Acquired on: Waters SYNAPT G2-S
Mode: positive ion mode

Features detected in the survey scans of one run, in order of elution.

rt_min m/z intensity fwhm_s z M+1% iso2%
0.83 655.171 7.3e2 6 - - -
0.84 824.662 4.8e2 4 - - -
0.84 444.121 4.3e2 4 - - -
0.84 377.179 3.9e2 26 - - -
0.84 308.130 3.8e2 12 - - -
0.84 246.053 4.3e2 9 - - -
0.85 178.042 6.1e2 30 - - -
0.86 135.996 5.3e2 3 - - -
0.86 364.146 4.0e2 10 - - -
0.87 293.018 4.7e2 24 - - -
0.87 309.063 4.1e2 3 - - -
0.88 117.993 6.3e2 3 - - -
0.88 427.034 4.0e2 9 - - -
0.88 132.005 7.3e2 13 - - -
0.88 338.134 5.9e2 17 - - -
0.88 347.143 4.4e2 1 - - -
0.88 80.975 3.9e2 3 - - -
0.88 251.047 5.8e2 8 - - -
0.88 317.051 4.9e2 2 - - -
0.88 431.251 4.4e2 9 - - -
0.89 338.137 5.8e2 14 - - -
0.89 796.643 4.0e2 16 1 57 -
0.89 255.008 3.8e2 10 - - -
0.89 259.084 3.8e2 3 - - -
0.89 947.705 4.0e2 1 - - -
0.89 381.097 5.4e2 7 - - -
0.89 297.119 4.5e2 7 - - -
0.89 467.261 4.3e2 9 - - -
0.90 233.058 5.4e2 8 - - -
0.90 152.103 4.4e2 9 - - -
0.94 850.681 5.2e2 7 - - -
0.98 488.240 5.7e2 8 - - -
0.98 431.245 3.8e2 7 - - -
0.98 264.081 3.8e2 8 - - -
1.00 120.001 6.1e2 12 - - -
1.00 180.979 5.1e2 10 - - -
1.00 808.637 4.4e2 11 - - -
1.00 182.173 4.3e2 5 - - -
1.00 144.034 4.1e2 10 - - -
1.00 343.254 4.8e2 9 - - -
1.01 848.672 5.3e2 3 - - -
1.01 413.240 4.8e2 12 - - -
1.01 219.063 4.1e2 3 - - -
1.01 691.513 3.8e2 10 - - -
1.01 136.002 7.1e2 8 - - -
1.01 212.165 4.7e2 3 - - -
1.01 157.946 3.9e2 15 - - -
1.02 343.261 5.3e2 3 - - -
1.02 456.137 4.6e2 10 - - -
1.03 551.566 6.1e2 11 - - -
1.03 231.082 4.2e2 4 - - -
1.04 836.669 3.9e2 11 - - -
1.05 295.101 5.7e2 3 - - -
1.05 351.071 4.5e2 5 - - -
1.05 351.075 5.7e2 8 - - -
1.05 429.074 4.6e2 9 - - -
1.06 659.122 5.5e2 1 - - -
1.06 876.687 5.2e2 9 - - -
1.06 192.056 4.6e2 16 - - -
1.06 655.179 3.9e2 1 - - -
1.06 467.269 3.8e2 5 - - -
1.06 353.068 6.5e2 11 - - -
1.06 902.701 4.1e2 12 - - -
1.07 350.073 6.9e2 5 - - -
1.07 138.938 6.4e2 8 - - -
1.07 265.022 6.0e2 7 - - -
1.07 794.624 4.0e2 6 - - -
1.07 367.081 3.8e2 6 - - -
1.07 824.669 5.0e2 9 - - -
1.13 250.055 6.8e2 5 - - -
1.13 212.165 5.0e2 15 - - -
1.14 131.040 5.3e2 9 - - -
1.14 244.092 4.7e2 4 - - -
1.14 285.303 4.0e2 6 - - -
1.14 822.649 6.1e2 1 - - -
1.14 354.128 4.9e2 11 - - -
1.14 180.979 4.3e2 5 - - -
1.15 364.149 6.9e2 23 - - -
1.15 192.054 4.8e2 11 - - -
1.15 448.258 4.7e2 4 - - -
1.15 866.217 5.8e2 4 - - -
1.17 317.052 4.6e2 19 - - -
1.20 320.131 7.1e2 4 1 35 -
1.20 161.046 5.4e2 11 - - -
1.20 170.111 3.8e2 10 - - -
1.21 456.139 7.6e2 14 - - -
1.21 338.064 3.8e2 10 - - -
1.21 946.706 4.5e2 5 - - -
1.21 351.074 3.8e2 9 - - -
1.22 161.037 7.0e2 14 - - -
1.24 668.182 4.5e2 5 - - -
1.24 473.344 6.8e2 8 - - -
1.24 263.034 5.3e2 7 - - -
1.24 231.083 4.0e2 15 - - -
1.28 295.101 6.0e2 6 - - -
1.30 413.240 4.2e2 11 - - -
1.31 178.039 5.2e2 5 - - -
1.31 444.120 5.1e2 5 - - -
1.31 919.208 4.8e2 6 1 46 -
1.31 659.124 5.8e2 13 - - -
1.31 363.165 4.1e2 14 - - -
1.32 338.059 5.6e2 7 - - -
1.32 231.079 4.8e2 2 - - -
1.32 338.140 4.8e2 6 - - -
1.32 850.679 4.5e2 2 - - -
1.32 136.002 4.0e2 4 - - -
1.35 656.169 5.3e2 7 - - -
1.35 467.264 3.8e2 4 - - -
1.35 876.695 3.9e2 19 - - -
1.36 354.130 4.3e2 3 - - -
1.37 551.563 5.5e2 1 - - -
1.37 136.002 5.0e2 6 - - -
1.37 444.124 4.8e2 6 - - -
1.37 259.083 4.7e2 12 - - -
1.37 351.073 4.4e2 12 - - -
1.39 87.020 4.1e2 7 - - -
1.49 462.281 6.4e2 7 - - -
1.49 665.506 5.5e2 8 - - -
1.49 425.102 4.4e2 11 - - -
1.49 173.046 4.0e2 8 - - -
1.49 322.145 4.0e2 8 - - -
1.51 178.042 5.6e2 6 - - -
1.52 350.071 5.3e2 2 - - -
1.52 107.006 4.2e2 15 - - -
1.52 131.040 4.0e2 4 - - -
1.52 467.266 5.3e2 6 - - -
1.52 142.024 4.2e2 4 - - -
1.53 132.006 6.3e2 7 - - -
1.53 238.001 4.7e2 5 - - -
1.53 343.259 7.9e2 3 - - -
1.53 244.095 6.0e2 3 - - -
1.53 338.136 5.7e2 10 - - -
1.53 338.061 5.6e2 3 - - -
1.53 371.286 4.2e2 4 - - -
1.54 820.638 3.9e2 3 - - -
1.55 822.656 4.5e2 18 - - -
1.55 866.214 7.3e2 4 - - -
1.55 190.183 4.0e2 3 - - -
1.56 876.686 3.8e2 3 - - -
1.56 796.636 4.9e2 1 - - -
1.56 281.121 4.5e2 15 - - -
1.56 862.675 4.1e2 1 - - -
1.57 161.037 6.9e2 14 - - -
1.57 285.304 4.4e2 2 - - -
1.58 824.668 4.7e2 11 - - -
1.58 413.238 3.8e2 2 - - -
1.59 338.062 4.7e2 8 - - -
1.59 823.654 3.8e2 15 - - -
1.63 133.051 4.5e2 7 - - -
1.63 268.232 3.9e2 7 - - -
1.67 824.654 3.9e2 6 - - -
1.70 822.646 3.8e2 3 - - -
1.70 395.020 4.7e2 10 - - -
1.72 138.938 6.7e2 9 - - -
1.72 131.040 5.0e2 3 - - -
1.73 808.642 4.6e2 5 - - -
1.73 810.656 4.4e2 2 1 39 -
1.73 412.066 4.1e2 3 - - -
1.73 233.062 5.2e2 3 - - -
1.73 411.069 7.1e2 2 - - -
1.73 338.059 5.4e2 10 - - -
1.73 836.663 4.8e2 1 - - -
1.73 347.143 4.6e2 4 - - -
1.73 488.240 4.2e2 7 - - -
1.74 665.501 6.9e2 7 - - -
1.74 263.028 6.3e2 10 - - -
1.74 473.343 7.6e2 9 1 22 -
1.74 111.016 5.3e2 4 - - -
1.74 161.046 4.6e2 9 - - -
1.75 251.047 5.9e2 8 - - -
1.75 351.073 5.0e2 15 - - -
1.75 259.083 4.3e2 8 - - -
1.75 237.042 3.8e2 3 - - -
1.75 87.085 4.4e2 7 - - -
1.75 874.676 4.3e2 1 1 70 -
1.75 467.262 3.9e2 9 - - -
1.76 117.992 4.1e2 5 - - -
1.76 361.323 3.8e2 9 - - -
1.76 824.663 3.8e2 6 - - -
1.76 668.184 4.6e2 6 - - -
1.79 219.064 5.6e2 6 - - -
1.82 850.677 5.0e2 16 - - -
1.82 919.215 4.1e2 9 - - -
1.83 254.090 7.8e2 2 - - -
1.83 338.058 5.6e2 5 - - -
1.83 117.989 5.0e2 5 - - -
1.83 367.083 5.4e2 8 - - -
1.83 195.141 4.6e2 13 - - -
1.84 444.124 5.2e2 7 - - -
1.84 116.012 4.5e2 9 - - -
1.85 338.137 6.8e2 10 - - -
1.85 161.037 4.4e2 10 - - -
1.85 213.074 4.0e2 12 - - -
1.89 124.076 7.2e2 11 - - -
1.89 850.690 4.1e2 5 - - -
1.89 659.122 5.8e2 19 - - -
1.90 128.106 5.2e2 2 - - -
1.90 794.628 4.0e2 10 - - -
1.91 92.993 6.2e2 9 - - -
1.91 354.128 5.7e2 1 - - -
1.91 265.021 4.3e2 6 - - -
1.91 467.265 4.5e2 2 - - -
1.91 808.635 5.0e2 10 - - -
1.91 848.668 4.7e2 2 - - -
1.91 124.076 4.5e2 3 - - -
1.92 88.998 4.8e2 20 - - -
1.92 691.512 3.8e2 8 - - -
1.92 824.663 5.0e2 9 - - -
1.93 317.053 6.1e2 11 - - -
1.96 161.010 4.8e2 9 - - -
2.12 233.061 6.1e2 10 - - -
2.12 866.208 5.5e2 16 - - -
2.17 337.067 7.1e2 9 - - -
2.17 413.240 5.4e2 9 - - -
2.18 132.003 6.1e2 5 - - -
2.18 117.993 4.6e2 7 - - -
2.18 161.038 4.3e2 3 - - -
2.18 136.008 4.3e2 2 - - -
2.18 124.075 5.9e2 12 - - -
2.18 286.242 4.1e2 4 - - -
2.18 237.040 6.9e2 1 - - -
2.19 79.048 6.2e2 21 - - -
2.19 167.113 4.9e2 3 - - -
2.19 363.166 4.2e2 3 - - -
2.20 233.979 5.9e2 4 - - -
2.20 211.133 3.9e2 3 - - -
2.20 377.178 3.8e2 12 - - -
2.21 233.980 6.8e2 3 - - -
2.21 132.005 5.8e2 4 - - -
2.22 351.075 4.2e2 3 - - -
2.22 279.032 3.8e2 4 - - -
2.22 866.215 7.6e2 13 1 65 23
2.22 244.096 5.9e2 2 - - -
2.22 227.040 4.8e2 2 - - -
2.22 659.129 4.6e2 8 - - -
2.22 381.094 4.3e2 3 - - -
2.23 413.244 5.4e2 2 - - -
2.23 171.132 4.8e2 12 - - -
2.23 259.083 5.4e2 18 - - -
2.26 152.103 4.1e2 18 - - -
2.27 302.236 7.5e2 7 - - -
2.28 338.136 5.8e2 20 - - -
2.28 59.057 4.5e2 3 - - -
2.28 135.067 4.4e2 2 - - -
2.29 431.248 5.5e2 11 - - -
2.29 244.096 5.0e2 7 - - -
2.37 473.348 4.6e2 10 - - -
2.37 338.060 4.5e2 8 - - -
2.39 361.146 3.9e2 5 - - -
2.40 381.096 6.3e2 13 - - -
2.40 107.007 5.1e2 12 - - -
2.40 136.995 7.6e2 3 - - -
2.40 251.050 5.7e2 5 - - -
2.42 295.100 7.8e2 16 - - -
2.42 447.083 6.0e2 4 - - -
2.43 367.084 4.1e2 2 - - -
2.43 691.512 4.0e2 7 - - -
2.43 551.566 7.3e2 13 - - -
2.43 237.040 6.5e2 9 - - -
2.43 79.048 6.4e2 13 - - -
2.43 293.018 4.9e2 48 - - -
2.43 251.046 4.8e2 1 - - -
2.43 142.025 4.4e2 6 - - -
2.44 456.139 7.0e2 9 - - -
2.44 192.056 6.0e2 13 - - -
2.44 182.172 4.5e2 13 - - -
2.44 219.064 4.2e2 7 - - -
2.44 659.120 3.9e2 3 - - -
2.45 244.094 5.9e2 4 - - -
2.45 275.014 4.0e2 9 - - -
2.45 322.140 5.3e2 1 - - -
2.45 117.991 4.4e2 18 - - -
2.45 456.144 4.2e2 3 - - -
2.45 210.148 3.9e2 5 - - -
2.45 102.082 3.8e2 4 - - -
2.46 255.201 4.5e2 3 - - -
2.50 251.046 4.6e2 8 - - -
2.50 259.083 3.8e2 9 - - -
2.51 473.343 7.0e2 6 - - -
2.51 92.993 6.4e2 15 - - -
2.51 132.005 5.9e2 8 - - -
2.51 238.000 5.7e2 4 - - -
2.51 427.034 4.3e2 1 - - -
2.51 120.000 6.3e2 12 - - -
2.51 309.063 4.3e2 7 - - -
2.51 822.647 4.0e2 10 1 64 -
2.53 794.629 3.8e2 7 1 46 97
2.53 132.003 3.8e2 9 - - -
2.56 353.068 7.3e2 5 - - -
2.56 133.051 6.2e2 12 - - -
2.56 233.059 5.4e2 6 - - -
2.56 263.037 4.1e2 9 - - -
2.58 161.041 5.5e2 8 - - -
2.58 265.022 3.8e2 12 - - -
2.59 281.122 5.3e2 16 - - -
2.59 80.975 4.3e2 6 - - -
2.60 62.986 6.5e2 9 - - -
2.60 443.130 5.8e2 5 - - -
2.60 195.141 5.6e2 4 - - -
2.60 659.128 5.2e2 2 - - -
2.60 666.499 4.7e2 7 - - -
2.60 212.165 4.7e2 8 - - -
2.60 308.129 4.1e2 2 - - -
2.61 126.091 7.8e2 8 - - -
2.61 271.101 7.5e2 3 - - -
2.61 190.183 4.3e2 5 - - -
2.61 298.149 3.8e2 10 - - -
2.65 206.117 6.0e2 4 - - -
2.65 296.263 5.9e2 4 - - -
2.66 431.249 5.9e2 6 - - -
2.66 449.257 5.5e2 3 - - -
2.67 467.266 7.2e2 6 - - -
2.68 241.208 4.8e2 2 - - -
2.68 363.269 6.1e2 8 - - -
2.68 400.295 5.9e2 4 - - -
2.68 380.293 5.5e2 5 - - -
2.68 337.216 3.8e2 14 - - -
2.69 407.288 4.2e2 9 - - -
2.69 512.356 3.9e2 16 - - -
2.70 468.335 6.3e2 4 1 32 -
2.71 241.210 6.8e2 9 - - -
2.71 424.313 4.6e2 13 - - -
2.71 467.260 5.1e2 2 - - -
2.72 319.249 5.7e2 5 1 28 -
2.72 136.002 4.4e2 2 - - -
2.78 220.998 8.0e2 8 - - -
2.78 334.142 6.2e2 15 - - -
2.78 292.989 5.1e2 11 - - -
2.78 363.272 4.6e2 10 - - -
2.80 488.241 7.9e2 7 - - -
2.80 659.127 7.5e2 7 1 35 -
2.80 265.023 6.2e2 7 - - -
2.80 132.089 5.5e2 16 - - -
2.80 377.177 5.1e2 9 - - -
2.80 292.985 5.1e2 7 - - -
2.80 128.106 4.8e2 9 - - -
2.80 231.041 4.5e2 8 - - -
2.80 505.033 4.5e2 8 - - -
2.80 461.094 4.5e2 10 - - -
2.80 365.237 4.4e2 7 - - -
2.80 253.006 4.2e2 8 - - -
2.80 700.283 4.2e2 5 - - -
2.80 511.026 3.8e2 7 - - -
2.82 111.082 7.5e2 8 - - -
2.82 309.063 6.1e2 10 - - -
2.82 265.021 5.8e2 8 - - -
2.82 298.149 4.3e2 9 - - -
2.82 233.077 3.9e2 9 - - -
2.82 157.129 3.8e2 8 - - -
2.85 169.128 8.0e2 10 - - -
2.85 381.096 8.0e2 14 - - -
2.85 691.515 7.8e2 17 - - -
2.85 62.986 6.0e2 13 - - -
2.85 281.121 6.0e2 8 - - -
2.85 810.653 5.5e2 8 - - -
2.85 427.035 4.9e2 11 - - -
2.85 111.016 3.9e2 8 - - -
2.86 79.048 6.7e2 7 - - -
2.86 338.062 4.8e2 8 - - -
2.86 107.006 4.6e2 7 - - -
2.86 902.702 4.2e2 9 - - -
2.87 233.059 5.8e2 17 - - -
2.87 126.091 4.5e2 11 - - -
2.87 88.998 4.4e2 11 - - -
2.87 87.019 4.1e2 15 - - -
2.87 250.977 4.0e2 10 - - -
2.88 147.033 6.7e2 14 - - -
2.88 120.003 4.7e2 9 - - -
2.88 903.711 4.1e2 5 - - -
2.89 338.136 6.0e2 10 - - -
2.89 850.683 5.5e2 10 - - -
2.89 848.666 4.2e2 18 1 69 -
2.89 275.016 3.9e2 14 - - -
2.89 363.165 7.9e2 8 - - -
2.89 822.662 5.0e2 2 1 69 -
2.89 395.018 4.9e2 9 - - -
2.89 213.074 4.7e2 10 - - -
2.89 820.639 4.2e2 10 1 50 -
2.90 333.298 6.3e2 19 - - -
2.90 178.043 5.1e2 11 - - -
2.90 238.002 4.8e2 2 - - -
2.90 867.216 4.4e2 11 - - -
2.91 338.056 4.4e2 9 - - -
2.93 180.980 5.2e2 10 - - -
2.93 124.076 5.2e2 2 - - -
2.93 212.165 4.8e2 18 - - -
2.93 281.124 4.4e2 6 - - -
2.93 157.947 3.8e2 14 - - -
2.94 317.052 8.0e2 4 1 22 -
2.94 822.650 7.0e2 1 - - -
2.94 337.218 3.9e2 4 - - -
2.94 132.004 7.4e2 15 - - -
2.94 876.695 6.0e2 1 - - -
2.94 866.207 5.9e2 2 - - -
2.94 251.055 5.7e2 5 - - -
2.94 354.129 4.9e2 17 - - -
2.94 120.000 4.4e2 1 - - -
2.94 850.682 6.0e2 3 - - -
2.94 551.565 4.9e2 10 - - -
2.94 550.554 4.6e2 5 - - -
